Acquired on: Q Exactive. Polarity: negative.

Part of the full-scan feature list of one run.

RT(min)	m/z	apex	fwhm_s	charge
8.04	388.983	8.4e4	9	-
8.04	387.038	8.0e4	16	-
8.04	301.020	5.0e4	6	-
8.04	420.119	4.6e4	10	-
8.04	87.045	4.5e4	7	-
8.04	326.022	4.0e4	10	-
8.06	373.023	5.0e5	12	-
8.06	112.988	4.1e5	15	-
8.06	380.065	2.5e5	10	1
8.06	170.053	2.3e5	13	-
8.06	390.050	2.2e5	21	1
8.06	405.030	1.2e5	19	-
8.06	84.009	1.2e5	37	-
8.06	406.993	9.5e4	15	-
8.06	432.084	9.1e4	9	-
8.06	354.016	8.7e4	7	-
8.06	81.046	8.5e4	28	-
8.06	372.972	7.9e4	22	-
8.06	434.084	7.4e4	6	-
8.06	261.942	6.0e4	12	-
8.06	266.999	5.1e4	9	-
8.06	423.006	4.1e4	6	-
8.06	244.986	3.8e4	6	-
8.06	495.111	3.8e4	7	-
8.09	204.015	2.6e5	16	-
8.09	287.053	2.3e5	9	-
8.09	403.557	2.1e5	8	-
8.09	207.015	2.1e5	22	-
8.09	76.970	2.0e5	39	-
8.09	362.054	1.7e5	7	1
8.09	808.124	1.7e5	9	-
8.09	164.981	1.7e5	16	-
8.09	265.057	1.1e5	4	-
8.09	327.017	9.6e4	12	-
8.09	176.017	9.5e4	10	-
8.09	384.098	9.5e4	10	-
8.09	399.043	9.2e4	15	-
8.09	131.035	9.2e4	42	-
8.09	157.087	7.6e4	13	-
8.09	116.007	6.8e4	16	-
8.09	397.009	6.5e4	9	-
8.09	451.000	5.2e4	10	-
8.09	100.041	5.1e4	13	-
8.09	106.023	5.0e4	6	-
8.09	439.103	4.5e4	3	-
8.09	404.555	4.4e4	4	-
8.09	254.699	4.4e4	4	-
8.09	244.939	4.3e4	10	-
8.09	595.938	4.2e4	4	-
8.09	543.012	4.1e4	7	-
8.09	389.037	4.0e4	13	-
8.09	289.057	3.8e4	9	-
8.11	261.026	5.2e5	18	-
8.11	362.042	3.9e5	9	-
8.11	380.053	3.3e5	6	-
8.11	277.038	2.9e5	6	-
8.11	310.050	2.4e5	7	1
8.11	379.033	2.3e5	21	1
8.11	287.022	2.0e5	13	-
8.11	350.073	1.7e5	12	-
8.11	333.028	8.6e4	10	-
8.11	325.042	7.9e4	9	-
8.11	379.069	6.6e4	13	-
8.11	366.074	6.0e4	16	-
8.11	348.039	5.3e4	13	-
8.11	370.064	5.1e4	13	-
8.11	389.018	4.9e4	9	-
8.11	351.039	4.6e5	7	-
8.11	323.044	4.1e5	9	-
8.11	399.938	3.6e5	15	1
8.11	367.070	2.8e5	10	1
8.11	359.024	2.8e5	7	1
8.11	373.063	2.5e5	17	1
8.11	378.998	2.4e5	7	-
8.11	353.038	2.2e5	16	1
8.11	289.038	2.1e5	12	1
8.11	204.999	2.0e5	19	-
8.11	147.019	1.7e5	55	-
8.11	272.944	1.6e5	9	-
8.11	573.955	1.3e5	12	1
8.11	372.027	1.3e5	13	-
8.11	374.027	1.1e5	9	-
8.11	276.041	9.0e4	4	-
8.11	323.027	8.0e4	7	-
8.11	456.975	7.9e4	7	-
8.11	305.016	6.7e4	3	-
8.11	361.058	6.7e4	9	-
8.11	349.023	6.6e4	9	-
8.11	288.049	6.4e4	7	-
8.11	226.939	6.1e4	3	-
8.11	145.061	5.8e4	6	-
8.11	354.068	5.7e4	4	-
8.11	339.058	5.4e4	10	-
8.11	459.026	4.9e4	4	-
8.11	396.069	4.8e4	10	-
8.11	356.015	4.7e4	9	-
8.11	431.032	3.8e4	6	-
8.13	318.064	4.6e4	10	-
8.14	133.014	2.3e5	22	-
8.14	270.946	1.5e5	10	-
8.14	170.994	1.3e5	16	-
8.14	321.028	1.0e5	9	-
8.14	351.057	8.6e4	7	-
8.14	402.109	7.2e4	25	-
8.14	404.089	7.0e4	7	-
8.14	291.053	6.5e4	7	-
8.14	294.084	6.0e4	6	-
8.14	397.943	5.9e4	4	-
8.14	332.044	5.7e4	9	-
8.14	345.076	4.2e4	4	-
8.14	452.086	3.9e4	4	-
8.16	263.058	2.7e5	9	-
8.16	173.069	5.4e5	15	-
8.16	134.987	3.7e5	4	-
8.16	352.070	3.1e5	10	-
8.16	351.004	2.9e5	9	1
8.16	331.029	2.5e5	6	1
8.16	337.059	2.3e5	7	1
8.16	351.074	1.1e5	10	-
8.16	395.046	1.1e5	19	-
8.16	347.043	9.9e4	6	-
8.16	315.034	9.6e4	10	-
8.16	325.059	8.2e4	4	-
8.16	238.007	7.3e4	4	-
8.16	230.987	7.1e4	4	-
8.16	340.079	6.8e4	6	-
8.16	288.042	5.5e4	13	-
8.16	325.096	5.4e4	7	-
8.16	365.085	5.3e4	7	-
8.16	264.161	4.9e4	4	-
8.16	388.970	4.8e4	6	-
8.18	248.046	1.5e5	10	-
8.18	344.056	7.2e4	9	-
8.18	342.022	6.1e4	15	-
8.18	497.025	4.3e4	13	-
8.18	507.009	3.9e4	4	-
8.18	349.040	3.4e5	16	-
8.18	161.027	1.9e5	6	-
8.18	239.004	1.8e5	7	-
8.18	428.981	1.6e5	4	-
8.18	338.079	1.5e5	4	-
8.18	377.035	1.3e5	20	-
8.18	181.072	1.2e5	9	-
8.18	357.031	1.2e5	4	-
8.18	374.114	1.1e5	16	-
8.18	80.965	1.0e5	39	-
8.18	263.022	7.4e4	3	-
8.18	352.042	7.2e4	6	-
8.18	322.060	6.4e4	4	-
8.18	389.954	6.2e4	6	-
8.18	347.121	5.2e4	4	-
8.21	339.075	4.8e5	9	-
8.21	172.951	4.4e5	6	-
8.21	72.993	2.8e5	6	-
8.21	100.988	2.1e5	21	-
8.21	350.043	1.7e5	12	-
8.21	332.993	1.6e5	10	-
8.21	418.996	1.3e5	6	-
8.21	423.077	1.2e5	16	-
8.21	329.062	1.1e5	15	-
8.21	316.060	9.0e4	6	-
8.23	135.012	5.1e5	7	-
8.23	157.012	2.0e5	7	-
8.23	238.979	1.1e5	4	-
8.25	337.019	4.9e4	13	-
8.26	278.074	4.4e5	4	-
8.26	323.009	4.4e5	7	-
8.26	469.030	4.1e5	10	1
8.26	308.068	3.5e5	13	-
8.26	278.070	3.2e5	4	-
8.26	279.078	2.3e5	16	-
8.26	487.040	2.2e5	7	-
8.26	369.015	2.0e5	7	-
8.26	278.078	2.0e5	9	-
8.26	283.265	1.9e5	4	-
8.26	433.056	1.7e5	6	-
8.26	408.084	1.6e5	4	-
8.26	541.063	1.5e5	9	-
8.26	317.016	1.4e5	4	-
8.26	323.027	1.4e5	4	-
8.28	367.051	1.8e5	4	-
8.28	424.064	1.5e5	4	-
8.28	419.068	1.4e5	4	-
8.30	460.048	1.0e5	9	-
8.30	280.040	7.0e4	16	-
8.30	329.073	5.3e4	9	-
8.30	363.075	5.0e4	18	-
8.30	563.049	4.6e4	6	-
8.30	445.053	4.5e4	12	-
8.30	505.050	4.5e4	13	-
8.30	453.033	4.2e4	9	-
8.30	479.065	3.9e4	18	-
8.31	346.119	2.7e5	15	-
8.31	409.080	2.5e5	13	-
8.31	248.974	2.1e5	4	-
8.31	392.065	2.0e5	6	-
8.33	437.074	1.2e5	22	-
8.33	381.086	6.5e4	7	-
8.33	403.064	6.1e4	9	-
8.33	465.068	1.9e5	4	-
